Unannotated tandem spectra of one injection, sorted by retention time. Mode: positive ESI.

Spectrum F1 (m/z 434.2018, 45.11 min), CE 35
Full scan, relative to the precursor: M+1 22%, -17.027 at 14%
Dominant, > 50 %: 271.104 272.038 392.174 | Major, 20–50 %: 417.114 376.220 364.206 407.042 374.859 307.355 | Minor, 5–20 %: 380.136 277.858 256.984 417.762 284.219

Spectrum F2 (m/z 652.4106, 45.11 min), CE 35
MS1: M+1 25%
Dominant, > 50 %: 635.151 | Major, 20–50 %: 561.193

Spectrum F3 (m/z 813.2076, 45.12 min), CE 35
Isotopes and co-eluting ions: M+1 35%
Dominant, > 50 %: 520.109 652.189 519.125 | Major, 20–50 %: 271.062 651.280 272.111 | Minor, 5–20 %: 434.134

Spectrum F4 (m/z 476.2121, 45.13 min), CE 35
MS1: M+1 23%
Dominant, > 50 %: 147.025 | Major, 20–50 %: 458.208 297.265 | Minor, 5–20 %: 272.104 422.814 459.397 440.138 228.231 387.979 432.299 431.036 441.226 277.133 | Trace, ≤ 5 %: 396.280

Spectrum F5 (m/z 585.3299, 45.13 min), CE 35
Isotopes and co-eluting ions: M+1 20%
Dominant, > 50 %: 567.234 | Major, 20–50 %: 235.068 | Minor, 5–20 %: 190.958 544.773 279.021 422.968 525.144 541.460 453.552 543.161 324.182 345.868 479.412 568.268

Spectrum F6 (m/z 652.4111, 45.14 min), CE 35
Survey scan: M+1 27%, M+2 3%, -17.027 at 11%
Dominant, > 50 %: 635.234 | Major, 20–50 %: 561.231

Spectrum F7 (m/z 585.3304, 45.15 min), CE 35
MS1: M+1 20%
Dominant, > 50 %: 567.186 | Minor, 5–20 %: 191.112 541.189 423.190 234.935 503.737 543.152 279.064 513.196 323.056 568.042 557.091 549.681 465.346

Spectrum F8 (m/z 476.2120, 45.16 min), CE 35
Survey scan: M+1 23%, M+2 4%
Dominant, > 50 %: 147.057 | Major, 20–50 %: 458.242 459.134 | Minor, 5–20 %: 297.124 422.997 227.238 | Trace, ≤ 5 %: 440.931

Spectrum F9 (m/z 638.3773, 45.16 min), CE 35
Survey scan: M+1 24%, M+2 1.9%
Dominant, > 50 %: 587.263 | Major, 20–50 %: 586.494 | Minor, 5–20 %: 544.887 622.169 324.945 | Trace, ≤ 5 %: 237.090 584.820 596.247 281.077

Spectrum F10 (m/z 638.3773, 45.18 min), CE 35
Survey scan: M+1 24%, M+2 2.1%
Dominant, > 50 %: 587.276 | Major, 20–50 %: 586.527 | Minor, 5–20 %: 622.237 412.983 302.188 369.075 | Trace, ≤ 5 %: 544.834 585.090 236.134 612.307

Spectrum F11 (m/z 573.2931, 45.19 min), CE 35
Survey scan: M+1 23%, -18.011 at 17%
Dominant, > 50 %: 555.110 | Major, 20–50 %: 361.362 529.270 360.271 359.357 411.199 | Minor, 5–20 %: 557.116 545.503 556.017 221.102 512.949 325.195 537.197 435.168

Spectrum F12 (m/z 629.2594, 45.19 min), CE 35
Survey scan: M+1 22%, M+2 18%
Dominant, > 50 %: 611.326 | Minor, 5–20 %: 571.390

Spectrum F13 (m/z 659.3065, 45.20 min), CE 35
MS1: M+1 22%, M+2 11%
Dominant, > 50 %: 641.370

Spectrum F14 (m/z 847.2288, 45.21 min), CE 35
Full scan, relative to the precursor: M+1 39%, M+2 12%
Dominant, > 50 %: 317.075 479.129 369.117 | Major, 20–50 %: 684.857 829.077 359.205 | Minor, 5–20 %: 709.211 351.063 461.264 523.323 | Trace, ≤ 5 %: 811.105 333.161 714.836 681.389

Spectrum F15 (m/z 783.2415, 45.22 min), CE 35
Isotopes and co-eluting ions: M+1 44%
Dominant, > 50 %: 751.396 | Major, 20–50 %: 651.065 750.522 | Minor, 5–20 %: 271.068 519.167 765.343 653.083 764.446 | Trace, ≤ 5 %: 403.139

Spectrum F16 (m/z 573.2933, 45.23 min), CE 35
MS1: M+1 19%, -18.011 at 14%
Dominant, > 50 %: 555.299 | Major, 20–50 %: 529.211 411.320 545.084 360.265 325.160 554.653 361.363 | Minor, 5–20 %: 397.071 518.525 393.109 445.284 309.145 415.206

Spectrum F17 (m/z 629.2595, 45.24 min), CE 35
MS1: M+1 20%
Dominant, > 50 %: 611.302 | Minor, 5–20 %: 571.280

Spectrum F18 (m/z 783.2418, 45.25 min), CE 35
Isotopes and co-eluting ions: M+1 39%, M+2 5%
Dominant, > 50 %: 751.315 | Major, 20–50 %: 651.044 271.095 750.302 765.340 | Minor, 5–20 %: 653.174 519.056 535.109 764.254 263.081 | Trace, ≤ 5 %: 651.963

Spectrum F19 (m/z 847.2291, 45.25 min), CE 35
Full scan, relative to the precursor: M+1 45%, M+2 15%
Dominant, > 50 %: 317.123 479.130 369.124 | Major, 20–50 %: 684.736 829.039 | Minor, 5–20 %: 359.165 351.145 709.314 461.128 810.803 523.164 383.064 | Trace, ≤ 5 %: 685.415 521.014

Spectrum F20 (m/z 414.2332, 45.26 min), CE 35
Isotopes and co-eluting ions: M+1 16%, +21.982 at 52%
Dominant, > 50 %: 412.215 396.414 395.358 328.212 370.217 399.237 | Major, 20–50 %: 271.201 315.311 311.385 387.284 358.320 284.097 279.889 233.169

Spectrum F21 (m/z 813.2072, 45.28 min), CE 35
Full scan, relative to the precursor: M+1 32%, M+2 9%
Dominant, > 50 %: 519.112 651.059 | Major, 20–50 %: 271.076 | Minor, 5–20 %: 433.066

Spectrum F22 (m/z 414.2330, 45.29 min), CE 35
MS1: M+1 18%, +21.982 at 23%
Dominant, > 50 %: 396.050 328.224 | Major, 20–50 %: 370.210 294.062 404.745 395.249 271.285 185.961 327.145 379.258 371.407 | Minor, 5–20 %: 301.196 256.308 201.172

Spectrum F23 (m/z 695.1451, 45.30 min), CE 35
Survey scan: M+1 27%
Dominant, > 50 %: 271.028 | Major, 20–50 %: 519.129 609.071 | Minor, 5–20 %: 677.089 | Trace, ≤ 5 %: 651.099

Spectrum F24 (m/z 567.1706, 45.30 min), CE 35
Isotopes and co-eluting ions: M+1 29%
Dominant, > 50 %: 405.149 549.166 | Major, 20–50 %: 531.173 435.055 521.383 315.162 548.240 434.354 | Minor, 5–20 %: 273.185 272.168 512.991 271.151 369.007 459.146

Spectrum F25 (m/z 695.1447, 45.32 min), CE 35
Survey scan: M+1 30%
Dominant, > 50 %: 271.053 | Major, 20–50 %: 609.027 519.109 | Trace, ≤ 5 %: 677.098

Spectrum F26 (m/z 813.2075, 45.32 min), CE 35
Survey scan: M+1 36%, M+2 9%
Dominant, > 50 %: 519.107 651.106 | Major, 20–50 %: 271.143 | Minor, 5–20 %: 433.048

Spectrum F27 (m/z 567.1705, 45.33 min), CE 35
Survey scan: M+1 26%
Dominant, > 50 %: 405.033 549.291 | Major, 20–50 %: 435.144 531.230 548.541 315.165 | Minor, 5–20 %: 459.090 521.214 273.157 272.087 434.104 271.095 369.141 387.013

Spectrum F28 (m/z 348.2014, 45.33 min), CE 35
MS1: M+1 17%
Dominant, > 50 %: 330.178 | Major, 20–50 %: 339.099 331.382 244.285 258.162 301.943 229.198 321.216 | Minor, 5–20 %: 286.302 288.121 320.243 333.274 185.915 318.207

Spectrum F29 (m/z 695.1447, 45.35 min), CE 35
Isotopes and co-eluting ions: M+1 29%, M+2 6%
Dominant, > 50 %: 271.091 | Major, 20–50 %: 519.139 609.085 | Minor, 5–20 %: 272.105

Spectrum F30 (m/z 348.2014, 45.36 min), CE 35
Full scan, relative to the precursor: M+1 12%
Dominant, > 50 %: 330.276 | Major, 20–50 %: 320.167 316.719 243.994 331.124 284.191 306.120 | Minor, 5–20 %: 204.050 288.188 176.209 231.033 224.185 275.086 291.099

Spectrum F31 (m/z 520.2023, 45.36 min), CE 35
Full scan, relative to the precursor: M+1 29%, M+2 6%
Dominant, > 50 %: 191.020 | Minor, 5–20 %: 467.095 503.184 161.099 502.314 341.058

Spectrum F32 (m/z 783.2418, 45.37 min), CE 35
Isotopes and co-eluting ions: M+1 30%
Dominant, > 50 %: 752.387 651.976 766.140 536.191 | Major, 20–50 %: 535.105 272.199 608.365 654.198 520.214 748.445 702.045 403.132 | Minor, 5–20 %: 404.308 271.036

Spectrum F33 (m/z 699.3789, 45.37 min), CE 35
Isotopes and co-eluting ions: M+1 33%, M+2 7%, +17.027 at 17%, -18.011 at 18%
Dominant, > 50 %: 681.217 | Major, 20–50 %: 663.337 375.164 655.357 | Minor, 5–20 %: 567.183 317.163 319.215 612.947 318.146 273.096 667.297 271.073 272.209 | Trace, ≤ 5 %: 649.052

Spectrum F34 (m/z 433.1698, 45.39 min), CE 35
Dominant, > 50 %: 271.056 | Major, 20–50 %: 415.258 396.984 225.057 | Minor, 5–20 %: 387.163 337.167 259.177 313.067 307.154 403.138 367.282 273.344 256.196 253.070

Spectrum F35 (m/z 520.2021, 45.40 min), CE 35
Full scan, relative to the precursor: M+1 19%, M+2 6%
Dominant, > 50 %: 191.070 | Minor, 5–20 %: 160.949 466.963 502.525 503.332 | Trace, ≤ 5 %: 501.757 272.141

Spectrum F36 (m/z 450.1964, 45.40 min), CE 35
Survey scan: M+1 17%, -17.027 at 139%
Dominant, > 50 %: 433.030 167.074 | Major, 20–50 %: 414.991 432.083 | Minor, 5–20 %: 420.203 373.173 396.947 414.176 287.782 248.853

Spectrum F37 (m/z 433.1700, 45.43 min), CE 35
Dominant, > 50 %: 271.030 415.049 397.016 | Major, 20–50 %: 417.968 230.902 | Minor, 5–20 %: 405.250 339.020 276.694 185.155 313.100 424.205 370.271 225.058 387.248

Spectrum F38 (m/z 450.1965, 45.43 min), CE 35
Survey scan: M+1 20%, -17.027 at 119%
Dominant, > 50 %: 433.076 167.073 | Major, 20–50 %: 415.005 432.333 420.119 | Minor, 5–20 %: 397.070 373.171 431.375 185.150 288.216 414.347 | Trace, ≤ 5 %: 138.916 248.932 287.012

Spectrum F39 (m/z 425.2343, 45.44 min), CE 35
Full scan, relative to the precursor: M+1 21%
Dominant, > 50 %: 205.035 | Major, 20–50 %: 279.201 407.318 | Minor, 5–20 %: 146.983 261.271 203.207 277.202

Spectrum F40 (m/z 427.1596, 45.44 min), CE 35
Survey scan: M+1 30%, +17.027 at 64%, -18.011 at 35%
Dominant, > 50 %: 204.979 206.092 280.244 408.281 | Major, 20–50 %: 279.248 146.941 | Minor, 5–20 %: 409.323 207.118 148.003 203.103 281.279 | Trace, ≤ 5 %: 262.267

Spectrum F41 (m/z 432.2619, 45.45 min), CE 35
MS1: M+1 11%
Dominant, > 50 %: 418.365 414.267 295.093 303.239 422.757 | Major, 20–50 %: 372.414 345.132 332.149 395.934 366.272 373.186 285.283 397.278 228.204

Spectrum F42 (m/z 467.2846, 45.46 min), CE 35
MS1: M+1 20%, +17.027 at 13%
Dominant, > 50 %: 305.150 | Major, 20–50 %: 449.173 287.098 | Minor, 5–20 %: 269.074 431.223 | Trace, ≤ 5 %: 201.251

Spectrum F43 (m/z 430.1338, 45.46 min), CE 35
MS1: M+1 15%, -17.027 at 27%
Dominant, > 50 %: 411.371 412.358 | Major, 20–50 %: 393.313 271.264 384.970 | Minor, 5–20 %: 377.025 278.905 367.396 390.203 313.214 384.140 386.434 402.397 274.293

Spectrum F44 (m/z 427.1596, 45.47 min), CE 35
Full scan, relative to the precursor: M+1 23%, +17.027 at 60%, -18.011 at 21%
Dominant, > 50 %: 204.975 206.122 | Major, 20–50 %: 280.193 408.271 279.245 | Minor, 5–20 %: 146.979 147.976 262.249 409.321 | Trace, ≤ 5 %: 203.112

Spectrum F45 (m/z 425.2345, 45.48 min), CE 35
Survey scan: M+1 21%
Dominant, > 50 %: 205.066 | Major, 20–50 %: 279.188 407.168 | Minor, 5–20 %: 147.020 202.993 261.197 277.275

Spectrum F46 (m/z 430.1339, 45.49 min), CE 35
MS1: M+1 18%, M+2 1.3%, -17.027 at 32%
Dominant, > 50 %: 411.767 413.072 394.942 | Major, 20–50 %: 293.197 399.355 341.043 147.039 312.118 307.129 248.910 370.766 | Minor, 5–20 %: 406.334 416.220 387.115

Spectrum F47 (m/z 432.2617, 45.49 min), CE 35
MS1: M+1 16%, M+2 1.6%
Dominant, > 50 %: 397.105 | Minor, 5–20 %: 396.473 225.107

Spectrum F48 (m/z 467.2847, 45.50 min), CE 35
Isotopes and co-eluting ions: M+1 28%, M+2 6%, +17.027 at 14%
Dominant, > 50 %: 305.131 | Major, 20–50 %: 449.223 287.145 | Minor, 5–20 %: 381.109 431.278 269.145 251.094 423.163 | Trace, ≤ 5 %: 275.181

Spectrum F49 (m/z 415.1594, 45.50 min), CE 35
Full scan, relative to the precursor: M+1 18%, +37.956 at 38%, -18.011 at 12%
Dominant, > 50 %: 397.297 371.400 396.671 253.249 355.088 379.242 | Major, 20–50 %: 387.125 201.154 353.310 311.190 | Minor, 5–20 %: 328.751 229.152 159.082 385.353

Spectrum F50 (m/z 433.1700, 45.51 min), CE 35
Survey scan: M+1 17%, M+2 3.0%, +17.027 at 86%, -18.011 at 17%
Dominant, > 50 %: 398.994 398.109 | Major, 20–50 %: 272.076 416.165 397.279 | Minor, 5–20 %: 271.060 227.167 415.333 374.147 139.024 248.949 133.082 191.011 230.835

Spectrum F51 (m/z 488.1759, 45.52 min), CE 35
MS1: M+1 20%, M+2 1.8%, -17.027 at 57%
Dominant, > 50 %: 470.293 306.997 | Major, 20–50 %: 470.901 288.860 | Minor, 5–20 %: 305.975 163.015 444.239 402.212 469.566 147.069 312.044 308.183 453.399 | Trace, ≤ 5 %: 279.020

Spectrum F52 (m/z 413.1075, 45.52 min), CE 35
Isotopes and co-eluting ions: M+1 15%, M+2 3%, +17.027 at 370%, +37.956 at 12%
Dominant, > 50 %: 398.280 395.228 339.368 256.984 258.922 367.253 381.206 340.248 | Major, 20–50 %: 327.331 349.119 301.375 386.352 119.091 391.474

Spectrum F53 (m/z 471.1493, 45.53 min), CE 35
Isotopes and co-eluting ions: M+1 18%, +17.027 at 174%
Dominant, > 50 %: 223.061 | Major, 20–50 %: 427.098 453.287 | Minor, 5–20 %: 452.534 205.191 347.104 438.823 443.244 385.073 179.118 425.316 305.152 390.314 462.213

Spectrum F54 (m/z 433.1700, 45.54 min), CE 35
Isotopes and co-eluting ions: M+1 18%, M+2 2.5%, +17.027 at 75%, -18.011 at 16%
Dominant, > 50 %: 398.109 | Major, 20–50 %: 399.022 397.426 | Minor, 5–20 %: 416.148 415.155 271.123 | Trace, ≤ 5 %: 272.157 227.228

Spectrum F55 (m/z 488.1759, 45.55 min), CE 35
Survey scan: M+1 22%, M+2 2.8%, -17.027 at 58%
Dominant, > 50 %: 470.663 306.884 | Major, 20–50 %: 288.830 469.679 | Minor, 5–20 %: 278.861 235.036 162.939 | Trace, ≤ 5 %: 190.989 147.067

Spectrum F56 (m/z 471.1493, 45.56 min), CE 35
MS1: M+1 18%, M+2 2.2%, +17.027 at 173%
Dominant, > 50 %: 223.143 427.227 | Major, 20–50 %: 453.228 205.003 | Minor, 5–20 %: 179.212 429.044 452.252 385.177 165.043 347.227 278.307 291.102 454.148 413.290

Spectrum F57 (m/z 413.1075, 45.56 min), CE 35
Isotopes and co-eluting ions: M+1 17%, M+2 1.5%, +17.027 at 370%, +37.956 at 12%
Dominant, > 50 %: 385.360 395.445 398.115 | Major, 20–50 %: 391.782 399.032 199.131 271.136 376.900 329.146 285.319 357.858 368.222 | Minor, 5–20 %: 394.379 231.056

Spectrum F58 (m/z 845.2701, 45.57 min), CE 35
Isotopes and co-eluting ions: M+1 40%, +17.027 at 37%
Dominant, > 50 %: 683.180 827.221 | Major, 20–50 %: 535.358 712.644 551.190 550.208 | Minor, 5–20 %: 697.163 302.054 579.069 375.015 301.070 668.987 345.193 549.370

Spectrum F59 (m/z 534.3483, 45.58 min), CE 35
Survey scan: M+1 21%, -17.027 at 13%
Dominant, > 50 %: 517.165

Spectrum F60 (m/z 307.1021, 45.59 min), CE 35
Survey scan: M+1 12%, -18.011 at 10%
Dominant, > 50 %: 205.070 289.180 | Major, 20–50 %: 126.980 270.876 186.995 | Minor, 5–20 %: 144.914 261.190 162.968 247.022 252.913 108.900 | Trace, ≤ 5 %: 279.301

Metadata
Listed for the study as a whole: Petroselinum crispum, blank sample
Acquired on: LTQ-FT (Thermo Fisher Scientific)
Sample: tissue: shoot; organism: Petroselinum crispum; treatment: greenhouse grown, 15N labeled
Project: LC-MS analysis of parsley
Accession: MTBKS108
